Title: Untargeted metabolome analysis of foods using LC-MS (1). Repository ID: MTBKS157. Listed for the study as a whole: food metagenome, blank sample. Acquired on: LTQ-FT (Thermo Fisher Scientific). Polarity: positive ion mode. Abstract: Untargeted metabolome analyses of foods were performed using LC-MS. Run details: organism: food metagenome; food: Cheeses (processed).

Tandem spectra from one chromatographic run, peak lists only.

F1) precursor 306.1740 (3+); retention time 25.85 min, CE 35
"m/z","RelativeIntensity"
"285.089","283"
"290.988","152"
"294.344","136"
"300.413","33"
"384.616","41"
"393.472","1000"
"394.316","47"
"450.518","74"

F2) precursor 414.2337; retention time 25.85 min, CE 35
"m/z","RelativeIntensity"
"244.095","1000"
"404.716","26"

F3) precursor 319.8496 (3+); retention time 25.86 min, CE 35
"m/z","RelativeIntensity"
"186.178","369"
"262.984","155"
"287.932","199"
"292.146","378"
"296.877","206"
"297.548","245"
"302.538","206"
"303.167","296"
"306.317","721"
"311.162","1000"
"313.368","685"
"405.063","192"
"436.399","598"
"454.306","284"

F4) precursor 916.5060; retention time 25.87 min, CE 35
"m/z","RelativeIntensity"
"443.365","139"
"524.399","408"
"542.440","233"
"602.385","188"
"656.460","228"
"731.544","224"
"767.508","187"
"768.508","247"
"785.524","1000"
"786.500","385"
"881.611","115"
"898.578","405"
"899.598","676"
"900.522","209"

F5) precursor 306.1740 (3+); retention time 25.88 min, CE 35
"m/z","RelativeIntensity"
"285.099","277"
"290.968","165"
"294.289","115"
"300.283","39"
"384.635","46"
"393.446","1000"
"394.375","40"
"450.362","67"
"451.026","29"

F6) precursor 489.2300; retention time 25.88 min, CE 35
"m/z","RelativeIntensity"
"212.148","24"
"226.155","27"
"228.062","29"
"229.119","47"
"244.103","303"
"246.096","229"
"358.178","97"
"359.101","120"
"443.319","30"
"444.302","97"
"454.191","47"
"455.285","36"
"471.359","382"
"472.295","1000"

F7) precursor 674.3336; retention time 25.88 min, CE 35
"m/z","RelativeIntensity"
"217.019","48"
"300.227","57"
"327.144","80"
"345.119","51"
"412.338","41"
"413.275","57"
"422.229","75"
"430.324","127"
"440.221","309"
"458.270","1000"
"490.257","73"
"510.613","64"
"655.906","44"
"656.549","125"

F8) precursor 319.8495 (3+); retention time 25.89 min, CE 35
"m/z","RelativeIntensity"
"234.081","188"
"248.951","246"
"263.332","255"
"276.072","203"
"279.073","155"
"290.395","150"
"292.158","276"
"302.225","268"
"303.285","203"
"306.416","244"
"311.392","1000"
"413.606","124"
"436.450","158"
"540.253","164"

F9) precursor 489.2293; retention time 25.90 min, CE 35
"m/z","RelativeIntensity"
"226.018","27"
"228.104","26"
"229.062","49"
"244.185","257"
"246.141","174"
"358.184","118"
"359.157","105"
"443.272","21"
"444.170","121"
"454.248","64"
"455.121","30"
"471.248","271"
"472.271","1000"

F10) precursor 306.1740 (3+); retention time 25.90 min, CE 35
"m/z","RelativeIntensity"
"285.136","344"
"291.041","168"
"294.305","83"
"300.349","32"
"384.670","65"
"393.479","1000"
"394.370","38"
"450.532","80"

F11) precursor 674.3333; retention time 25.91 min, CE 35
"m/z","RelativeIntensity"
"282.034","31"
"300.246","104"
"327.158","73"
"345.130","29"
"369.184","40"
"413.183","78"
"422.148","61"
"430.369","172"
"440.206","258"
"458.279","1000"
"490.314","88"
"510.458","34"
"555.362","28"
"656.408","160"

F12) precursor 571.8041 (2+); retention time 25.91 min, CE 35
"m/z","RelativeIntensity"
"452.961","43"
"458.840","1000"
"496.458","41"
"506.804","35"
"513.063","342"
"514.057","44"
"521.796","830"
"522.561","312"
"553.322","33"
"561.942","196"
"647.352","55"
"725.811","39"
"734.074","102"
"734.705","90"

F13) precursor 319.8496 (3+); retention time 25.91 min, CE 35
"m/z","RelativeIntensity"
"275.954","182"
"292.333","524"
"297.388","1000"
"302.874","397"
"304.033","316"
"306.247","824"
"309.732","240"
"311.396","742"
"414.807","195"
"422.312","539"
"454.204","381"
"527.313","190"
"540.547","323"
"542.312","190"

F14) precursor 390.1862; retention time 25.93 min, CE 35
"m/z","RelativeIntensity"
"147.992","144"
"225.075","62"
"243.025","126"
"354.166","145"
"372.207","1000"
"381.254","25"

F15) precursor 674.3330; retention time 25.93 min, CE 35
"m/z","RelativeIntensity"
"274.206","41"
"300.108","68"
"327.148","80"
"345.185","55"
"387.222","41"
"412.218","56"
"413.195","50"
"422.226","101"
"430.277","154"
"440.291","317"
"458.300","1000"
"490.303","78"
"510.373","56"
"656.420","150"

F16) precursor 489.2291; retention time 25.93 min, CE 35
"m/z","RelativeIntensity"
"212.191","25"
"226.134","32"
"229.064","52"
"244.085","278"
"246.180","200"
"340.707","29"
"358.103","129"
"359.133","90"
"443.354","42"
"444.266","96"
"454.302","42"
"455.231","47"
"471.253","336"
"472.161","1000"

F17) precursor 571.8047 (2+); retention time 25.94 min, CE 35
"m/z","RelativeIntensity"
"458.851","1000"
"487.247","24"
"512.674","25"
"513.398","134"
"522.087","520"
"523.229","76"
"561.849","76"
"647.418","24"
"734.444","64"
"735.275","28"

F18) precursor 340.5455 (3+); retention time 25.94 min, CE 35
"m/z","RelativeIntensity"
"325.569","46"
"328.961","76"
"334.787","105"
"371.494","101"
"396.859","141"
"397.482","63"
"428.119","264"
"436.855","484"
"437.547","224"
"445.263","139"
"445.962","51"
"454.049","1000"
"455.082","47"
"459.612","107"

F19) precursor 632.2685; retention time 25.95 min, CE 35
"m/z","RelativeIntensity"
"264.110","89"
"351.177","38"
"369.227","184"
"392.379","86"
"465.347","243"
"466.319","162"
"483.359","344"
"501.347","78"
"538.422","36"
"539.451","98"
"596.827","37"
"597.512","168"
"614.340","239"
"615.331","1000"

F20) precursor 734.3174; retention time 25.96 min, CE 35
"m/z","RelativeIntensity"
"346.295","66"
"358.204","139"
"441.155","52"
"457.164","158"
"475.337","131"
"504.179","105"
"542.220","52"
"552.270","156"
"560.357","140"
"570.247","854"
"588.310","1000"
"698.529","44"
"716.280","148"
"717.315","52"

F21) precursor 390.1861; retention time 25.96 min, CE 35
"m/z","RelativeIntensity"
"148.029","132"
"225.022","65"
"243.069","113"
"354.194","125"
"372.134","1000"

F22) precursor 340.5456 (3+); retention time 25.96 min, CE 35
"m/z","RelativeIntensity"
"120.012","43"
"268.836","41"
"290.661","40"
"325.473","58"
"329.080","83"
"334.965","53"
"371.498","89"
"388.383","44"
"397.060","199"
"428.099","237"
"437.014","564"
"445.466","207"
"454.028","1000"
"459.598","103"

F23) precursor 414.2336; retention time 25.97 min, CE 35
"m/z","RelativeIntensity"
"244.115","1000"

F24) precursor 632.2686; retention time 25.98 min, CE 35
"m/z","RelativeIntensity"
"264.167","70"
"351.342","40"
"369.252","196"
"392.319","84"
"448.303","33"
"465.335","236"
"466.370","145"
"483.319","364"
"484.398","53"
"501.424","75"
"539.446","113"
"597.317","173"
"614.482","366"
"615.376","1000"

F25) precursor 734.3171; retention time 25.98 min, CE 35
"m/z","RelativeIntensity"
"346.213","48"
"358.211","82"
"457.141","129"
"475.143","146"
"504.259","72"
"534.290","41"
"552.309","112"
"560.396","118"
"570.301","650"
"588.248","1000"
"698.333","38"
"699.385","45"
"716.418","140"
"717.528","31"

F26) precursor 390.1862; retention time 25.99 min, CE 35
"m/z","RelativeIntensity"
"147.953","147"
"225.049","57"
"243.004","113"
"354.160","118"
"372.144","1000"

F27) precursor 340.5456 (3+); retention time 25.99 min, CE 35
"m/z","RelativeIntensity"
"120.040","68"
"242.810","54"
"268.908","82"
"329.044","131"
"371.466","109"
"396.941","209"
"419.293","53"
"428.124","298"
"436.996","794"
"437.929","52"
"445.298","109"
"445.899","75"
"454.021","1000"
"459.521","122"

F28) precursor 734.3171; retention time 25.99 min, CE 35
"m/z","RelativeIntensity"
"358.271","100"
"359.283","124"
"457.136","111"
"458.170","120"
"475.072","112"
"552.332","97"
"553.346","128"
"560.293","92"
"561.413","156"
"570.268","449"
"571.216","711"
"588.404","687"
"589.359","1000"
"717.371","173"

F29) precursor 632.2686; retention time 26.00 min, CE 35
"m/z","RelativeIntensity"
"264.131","81"
"351.278","43"
"368.691","39"
"369.308","157"
"392.272","78"
"465.322","280"
"466.292","212"
"483.318","385"
"501.426","67"
"539.343","126"
"549.433","47"
"597.267","212"
"614.476","376"
"615.362","1000"

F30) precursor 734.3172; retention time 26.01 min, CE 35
"m/z","RelativeIntensity"
"346.217","52"
"358.182","89"
"457.214","144"
"475.196","157"
"504.327","68"
"542.271","33"
"543.314","34"
"552.209","157"
"560.302","101"
"569.705","83"
"570.376","581"
"588.222","1000"
"699.360","31"
"716.349","137"

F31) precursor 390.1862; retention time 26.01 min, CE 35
"m/z","RelativeIntensity"
"119.912","83"
"148.158","31"
"166.096","661"
"209.132","37"
"227.138","1000"
"356.119","22"
"364.095","20"
"374.221","124"

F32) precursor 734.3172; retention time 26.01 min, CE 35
"m/z","RelativeIntensity"
"346.175","71"
"358.117","86"
"457.078","134"
"458.150","72"
"475.183","144"
"552.250","114"
"553.334","91"
"560.364","99"
"570.253","618"
"571.272","327"
"588.264","1000"
"589.274","493"
"716.374","130"
"717.295","124"

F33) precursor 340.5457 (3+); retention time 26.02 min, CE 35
"m/z","RelativeIntensity"
"268.698","59"
"325.494","99"
"328.802","76"
"334.936","133"
"371.278","82"
"397.014","243"
"428.072","277"
"429.092","65"
"437.013","834"
"437.930","66"
"445.481","179"
"454.078","1000"
"454.906","149"
"459.435","141"

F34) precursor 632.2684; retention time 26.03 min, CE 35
"m/z","RelativeIntensity"
"264.059","131"
"369.219","217"
"392.219","124"
"465.260","292"
"466.344","275"
"467.374","112"
"483.314","302"
"484.367","232"
"501.210","107"
"597.418","172"
"598.369","135"
"614.534","358"
"615.369","1000"
"616.321","750"

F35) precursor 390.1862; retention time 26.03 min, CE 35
"m/z","RelativeIntensity"
"119.932","67"
"166.047","475"
"209.136","45"
"227.103","1000"
"373.178","87"
"374.140","145"

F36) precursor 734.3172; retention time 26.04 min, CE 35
"m/z","RelativeIntensity"
"359.185","91"
"457.108","116"
"458.207","92"
"475.171","134"
"476.236","115"
"552.260","100"
"553.343","164"
"560.322","92"
"561.389","106"
"570.184","382"
"571.237","708"
"588.306","747"
"589.308","1000"
"717.395","180"

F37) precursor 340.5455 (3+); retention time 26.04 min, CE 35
"m/z","RelativeIntensity"
"120.010","60"
"268.766","48"
"329.105","146"
"334.940","157"
"371.417","97"
"396.997","224"
"423.378","46"
"428.132","260"
"437.038","764"
"445.262","144"
"445.985","90"
"454.058","1000"
"454.932","109"
"459.569","143"

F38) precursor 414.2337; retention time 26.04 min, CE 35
"m/z","RelativeIntensity"
"244.123","1000"

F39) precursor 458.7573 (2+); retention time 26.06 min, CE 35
"m/z","RelativeIntensity"
"375.484","141"
"384.543","205"
"393.519","440"
"402.492","165"
"406.893","167"
"436.055","254"
"441.346","281"
"450.194","1000"
"450.948","140"
"542.481","193"
"602.423","160"
"656.491","152"
"731.450","620"
"732.512","266"

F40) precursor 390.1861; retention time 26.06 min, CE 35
"m/z","RelativeIntensity"
"119.935","46"
"165.973","556"
"209.077","25"
"227.045","1000"
"373.156","120"
"374.210","113"

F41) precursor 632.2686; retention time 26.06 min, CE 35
"m/z","RelativeIntensity"
"264.076","124"
"369.174","213"
"370.204","80"
"392.366","85"
"465.335","230"
"466.416","249"
"483.322","335"
"484.423","171"
"539.420","105"
"597.353","142"
"598.357","158"
"614.501","299"
"615.369","1000"
"616.306","703"

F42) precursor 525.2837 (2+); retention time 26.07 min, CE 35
"m/z","RelativeIntensity"
"219.042","137"
"402.400","421"
"461.215","222"
"476.020","917"
"507.835","195"
"508.543","134"
"516.651","448"
"618.419","232"
"689.520","115"
"786.501","312"
"787.524","117"
"788.613","139"
"803.504","1000"
"804.554","300"

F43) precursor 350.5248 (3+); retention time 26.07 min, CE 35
"m/z","RelativeIntensity"
"219.125","80"
"247.111","75"
"332.935","77"
"335.524","81"
"339.054","184"
"393.608","104"
"394.486","33"
"402.441","697"
"443.500","122"
"451.919","73"
"467.065","97"
"467.918","43"
"476.026","1000"
"517.130","32"

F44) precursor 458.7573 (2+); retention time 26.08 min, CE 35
"m/z","RelativeIntensity"
"375.467","170"
"393.400","465"
"402.520","171"
"406.933","210"
"436.133","271"
"441.123","163"
"450.135","1000"
"450.951","175"
"542.493","151"
"602.495","141"
"656.482","165"
"731.466","674"
"732.606","218"
"785.496","182"

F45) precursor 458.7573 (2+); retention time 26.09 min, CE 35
"m/z","RelativeIntensity"
"375.468","233"
"384.615","216"
"393.483","521"
"402.409","125"
"406.785","159"
"436.080","299"
"441.499","186"
"450.152","1000"
"450.987","258"
"602.400","114"
"656.498","135"
"731.458","627"
"732.491","193"
"785.436","127"

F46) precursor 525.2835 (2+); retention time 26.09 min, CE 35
"m/z","RelativeIntensity"
"219.212","162"
"247.010","171"
"402.476","521"
"460.905","136"
"476.036","896"
"507.835","195"
"516.694","471"
"618.411","246"
"656.530","123"
"786.507","257"
"787.551","126"
"788.544","213"
"803.526","1000"
"804.556","335"

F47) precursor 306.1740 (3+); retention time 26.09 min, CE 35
"m/z","RelativeIntensity"
"279.200","24"
"284.931","292"
"290.886","127"
"294.220","96"
"373.759","40"
"384.540","44"
"393.336","1000"
"450.399","73"

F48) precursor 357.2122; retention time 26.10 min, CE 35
"m/z","RelativeIntensity"
"129.989","64"
"147.017","186"
"183.061","97"
"211.045","425"
"244.117","1000"
"339.141","23"
"340.171","89"

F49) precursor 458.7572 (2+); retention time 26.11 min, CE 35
"m/z","RelativeIntensity"
"375.525","257"
"384.576","238"
"393.326","321"
"402.504","179"
"406.973","155"
"436.022","356"
"441.214","177"
"450.203","1000"
"450.896","203"
"602.420","198"
"656.568","185"
"731.435","729"
"732.497","264"
"785.539","156"

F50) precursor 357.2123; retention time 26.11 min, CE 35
"m/z","RelativeIntensity"
"129.965","64"
"147.041","189"
"183.076","108"
"211.061","363"
"244.158","1000"
"339.084","27"
"340.322","87"

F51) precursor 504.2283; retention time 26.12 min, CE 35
"m/z","RelativeIntensity"
"147.054","134"
"243.115","41"
"244.973","333"
"260.155","733"
"312.788","33"
"329.866","76"
"358.085","1000"
"371.172","31"
"431.801","24"
"440.274","43"
"468.200","83"
"469.350","73"
"486.181","453"
"487.215","42"

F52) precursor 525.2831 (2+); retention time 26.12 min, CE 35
"m/z","RelativeIntensity"
"219.166","192"
"247.064","142"
"402.431","500"
"443.528","215"
"461.134","204"
"476.019","923"
"507.971","238"
"516.788","402"
"517.488","139"
"618.394","270"
"786.507","290"
"788.646","149"
"803.544","1000"
"804.604","349"

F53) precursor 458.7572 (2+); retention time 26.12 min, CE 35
"m/z","RelativeIntensity"
"375.488","225"
"384.583","269"
"393.493","542"
"406.917","200"
"436.032","245"
"441.197","134"
"450.140","1000"
"451.053","241"
"542.455","139"
"602.521","175"
"656.528","155"
"731.436","698"
"732.454","304"
"785.581","178"

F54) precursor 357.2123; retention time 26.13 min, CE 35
"m/z","RelativeIntensity"
"129.962","74"
"147.007","192"
"183.047","113"
"211.041","394"
"244.155","1000"
"340.203","89"

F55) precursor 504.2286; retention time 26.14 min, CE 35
"m/z","RelativeIntensity"
"147.027","108"
"217.037","21"
"243.172","31"
"245.096","228"
"260.254","641"
"329.901","93"
"340.013","27"
"358.074","1000"
"468.374","57"
"469.261","73"
"486.204","328"
"487.268","55"

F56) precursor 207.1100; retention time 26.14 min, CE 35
"m/z","RelativeIntensity"
"83.994","39"
"89.021","71"
"108.988","22"
"132.977","133"
"144.952","223"
"150.969","1000"
"161.007","379"
"178.869","863"
"188.976","181"

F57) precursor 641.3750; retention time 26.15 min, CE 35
"m/z","RelativeIntensity"
"221.181","72"
"235.170","75"
"251.207","50"
"263.145","99"
"343.333","66"
"361.347","340"
"362.200","75"
"364.308","193"
"379.299","1000"
"382.244","365"
"400.347","307"
"458.437","52"
"513.215","50"
"623.485","80"

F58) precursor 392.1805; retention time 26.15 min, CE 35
"m/z","RelativeIntensity"
"119.982","73"
"121.096","55"
"166.011","523"
"167.061","550"
"227.062","1000"
"228.148","919"
"246.203","40"
"336.113","24"
"366.759","29"
"375.265","90"
"376.321","74"
"381.414","50"
"384.132","79"
"384.743","49"

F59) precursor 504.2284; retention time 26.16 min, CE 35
"m/z","RelativeIntensity"
"147.060","133"
"243.151","26"
"245.094","267"
"260.179","695"
"329.916","66"
"358.074","1000"
"389.261","20"
"468.204","58"
"469.333","68"
"486.235","364"
"487.139","53"

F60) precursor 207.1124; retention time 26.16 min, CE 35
"m/z","RelativeIntensity"
"88.934","106"
"117.152","29"
"119.079","43"
"123.075","75"
"133.100","565"
"144.827","322"
"151.051","1000"
"161.180","51"
"162.036","112"
"189.006","617"
"192.208","27"
"198.819","118"

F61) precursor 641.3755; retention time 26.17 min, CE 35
"m/z","RelativeIntensity"
"221.269","58"
"235.148","64"
"251.134","39"
"263.176","64"
"343.335","64"
"361.318","339"
"362.350","94"
"364.311","186"
"379.260","1000"
"382.287","297"
"400.230","202"
"513.379","54"
"623.366","80"
"624.431","41"

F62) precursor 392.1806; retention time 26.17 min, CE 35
"m/z","RelativeIntensity"
"119.965","113"
"120.962","47"
"166.033","668"
"167.073","514"
"227.076","945"
"228.147","1000"
"366.818","43"
"375.089","54"
"384.209","78"
"384.854","80"

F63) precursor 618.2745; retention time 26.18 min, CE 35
"m/z","RelativeIntensity"
"357.998","144"
"391.046","156"
"452.159","135"
"469.441","125"
"470.292","219"
"487.318","150"
"488.946","173"
"504.178","144"
"534.974","155"
"559.095","336"
"582.451","534"
"583.471","219"
"600.426","1000"
"601.373","562"

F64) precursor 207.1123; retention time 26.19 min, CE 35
"m/z","RelativeIntensity"
"111.012","34"
"120.055","42"
"133.082","520"
"145.091","523"
"151.011","1000"
"161.031","289"
"164.143","73"
"164.988","176"
"178.949","607"
"189.009","559"

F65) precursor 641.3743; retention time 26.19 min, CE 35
"m/z","RelativeIntensity"
"221.217","78"
"235.168","79"
"251.154","56"
"263.246","68"
"343.372","56"
"351.407","54"
"361.320","444"
"362.336","92"
"364.348","221"
"379.354","1000"
"382.254","303"
"400.228","240"
"513.392","87"
"623.413","99"

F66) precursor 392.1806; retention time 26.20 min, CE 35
"m/z","RelativeIntensity"
"120.049","108"
"120.920","39"
"166.012","559"
"167.050","493"
"210.122","27"
"227.062","933"
"228.128","1000"
"375.223","28"
"375.853","25"

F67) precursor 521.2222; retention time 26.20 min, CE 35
"m/z","RelativeIntensity"
"338.250","27"
"356.191","1000"

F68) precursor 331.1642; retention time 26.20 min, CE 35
"m/z","RelativeIntensity"
"166.008","242"
"218.009","40"
"242.253","268"
"243.260","300"
"244.263","83"
"265.740","233"
"273.137","39"
"273.875","47"
"285.132","66"
"286.191","39"
"312.370","268"
"313.225","373"
"321.953","1000"
"322.667","140"

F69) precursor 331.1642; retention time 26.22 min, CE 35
"m/z","RelativeIntensity"
"99.980","51"
"155.951","87"
"177.180","60"
"211.168","302"
"242.304","81"
"243.263","47"
"253.016","342"
"255.085","117"
"288.259","53"
"299.343","70"
"301.233","118"
"303.210","121"
"313.224","579"
"322.024","1000"

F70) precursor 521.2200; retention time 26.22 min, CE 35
"m/z","RelativeIntensity"
"356.169","1000"
"502.253","21"

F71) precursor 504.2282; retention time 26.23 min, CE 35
"m/z","RelativeIntensity"
"147.019","147"
"244.992","320"
"246.109","99"
"260.145","682"
"261.168","282"
"329.891","52"
"330.952","44"
"358.089","1000"
"359.061","484"
"468.216","50"
"469.260","101"
"486.247","302"
"487.233","283"
"488.268","41"

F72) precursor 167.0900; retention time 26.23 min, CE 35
"m/z","RelativeIntensity"
"120.202","175"
"121.001","1000"
"149.976","98"

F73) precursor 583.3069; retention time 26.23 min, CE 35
"m/z","RelativeIntensity"
"322.323","731"
"356.180","177"
"357.268","1000"
"417.374","77"
"469.548","132"
"509.346","140"
"525.679","395"
"533.561","141"
"534.718","79"
"552.695","93"
"564.618","139"
"565.261","182"
"566.325","264"
"574.265","487"

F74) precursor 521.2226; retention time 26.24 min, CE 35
"m/z","RelativeIntensity"
"356.209","1000"

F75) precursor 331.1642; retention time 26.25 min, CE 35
"m/z","RelativeIntensity"
"120.091","30"
"147.121","36"
"148.110","59"
"166.058","1000"
"201.254","32"
"217.055","46"
"243.061","31"
"285.231","26"
"286.977","29"
"298.685","87"
"299.366","28"
"308.366","73"
"313.362","140"
"321.907","301"

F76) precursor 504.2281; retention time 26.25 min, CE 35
"m/z","RelativeIntensity"
"146.987","145"
"147.998","41"
"244.968","349"
"246.010","162"
"260.136","786"
"261.167","316"
"329.883","65"
"358.089","1000"
"359.077","519"
"468.232","41"
"469.333","99"
"470.212","45"
"486.235","351"
"487.282","353"

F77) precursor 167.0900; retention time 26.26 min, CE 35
"m/z","RelativeIntensity"
"120.066","147"
"120.997","1000"
"148.861","31"
"149.972","107"

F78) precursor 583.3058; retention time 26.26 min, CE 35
"m/z","RelativeIntensity"
"197.039","35"
"244.165","70"
"322.155","242"
"356.276","36"
"357.313","1000"
"419.140","111"
"424.366","42"
"451.431","57"
"470.435","34"
"525.376","250"
"548.197","29"
"565.270","25"
"566.295","46"
"574.214","152"

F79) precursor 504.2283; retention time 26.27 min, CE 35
"m/z","RelativeIntensity"
"147.004","180"
"243.079","48"
"245.011","271"
"246.120","147"
"260.146","689"
"261.138","293"
"330.005","64"
"330.975","51"
"358.043","1000"
"359.156","503"
"469.222","85"
"470.230","55"
"486.224","318"
"487.281","350"

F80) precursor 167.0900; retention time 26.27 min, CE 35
"m/z","RelativeIntensity"
"120.086","155"
"120.955","1000"
"148.863","28"
"149.916","91"

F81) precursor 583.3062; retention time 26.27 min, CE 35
"m/z","RelativeIntensity"
"322.284","488"
"323.261","51"
"357.250","1000"
"417.469","83"
"418.185","49"
"451.237","151"
"525.571","199"
"526.403","119"
"556.938","83"
"564.731","147"
"565.467","348"
"566.289","173"
"574.315","263"
"574.961","42"

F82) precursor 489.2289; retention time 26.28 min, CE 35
"m/z","RelativeIntensity"
"211.053","23"
"226.103","31"
"228.259","21"
"229.087","32"
"244.123","269"
"246.190","184"
"358.123","109"
"359.198","97"
"444.330","88"
"453.898","27"
"455.058","40"
"471.219","281"
"472.284","1000"

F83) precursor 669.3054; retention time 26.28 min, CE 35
"m/z","RelativeIntensity"
"469.373","31"
"471.420","38"
"504.162","52"
"510.254","28"
"522.201","55"
"538.362","58"
"539.326","111"
"556.378","482"
"571.471","1000"
"625.404","29"
"626.322","27"
"634.539","38"
"650.561","72"
"651.471","124"

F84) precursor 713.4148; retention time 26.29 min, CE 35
"m/z","RelativeIntensity"
"244.089","91"
"357.260","1000"
"358.267","62"
"379.409","45"
"546.422","25"
"547.298","104"
"548.294","66"
"695.669","34"

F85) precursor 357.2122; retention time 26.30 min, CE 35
"m/z","RelativeIntensity"
"130.071","76"
"147.068","233"
"148.078","21"
"183.062","104"
"184.166","24"
"211.047","415"
"212.060","80"
"244.143","1000"
"245.121","211"
"340.272","97"
"341.324","21"

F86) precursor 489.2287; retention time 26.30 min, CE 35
"m/z","RelativeIntensity"
"226.134","29"
"228.151","24"
"229.102","41"
"244.111","294"
"246.093","198"
"341.171","27"
"358.131","123"
"359.151","105"
"443.177","22"
"444.217","108"
"454.243","35"
"455.217","42"
"471.261","261"
"472.225","1000"

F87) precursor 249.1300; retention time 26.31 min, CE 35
"m/z","RelativeIntensity"
"71.904","25"
"149.975","1000"
"201.132","55"
"203.105","161"
"231.048","167"

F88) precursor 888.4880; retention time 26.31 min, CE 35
"m/z","RelativeIntensity"
"447.285","152"
"492.121","111"
"516.522","156"
"587.591","176"
"605.335","132"
"622.225","155"
"647.385","438"
"697.419","124"
"715.548","421"
"716.513","292"
"733.611","770"
"751.544","769"
"870.519","1000"
"871.548","265"

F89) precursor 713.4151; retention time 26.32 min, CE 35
"m/z","RelativeIntensity"
"244.184","60"
"357.209","1000"
"358.206","55"
"379.456","30"
"547.389","69"

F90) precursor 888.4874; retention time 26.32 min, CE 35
"m/z","RelativeIntensity"
"447.144","111"
"546.490","106"
"587.321","108"
"605.537","104"
"647.460","364"
"680.367","105"
"698.400","201"
"715.418","483"
"716.395","322"
"733.465","721"
"751.542","624"
"853.538","107"
"870.532","1000"
"871.504","291"

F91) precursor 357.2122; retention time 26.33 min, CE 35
"m/z","RelativeIntensity"
"130.017","87"
"147.023","226"
"148.070","21"
"183.046","107"
"211.036","440"
"212.117","74"
"244.124","1000"
"245.204","161"
"339.300","24"
"340.230","81"
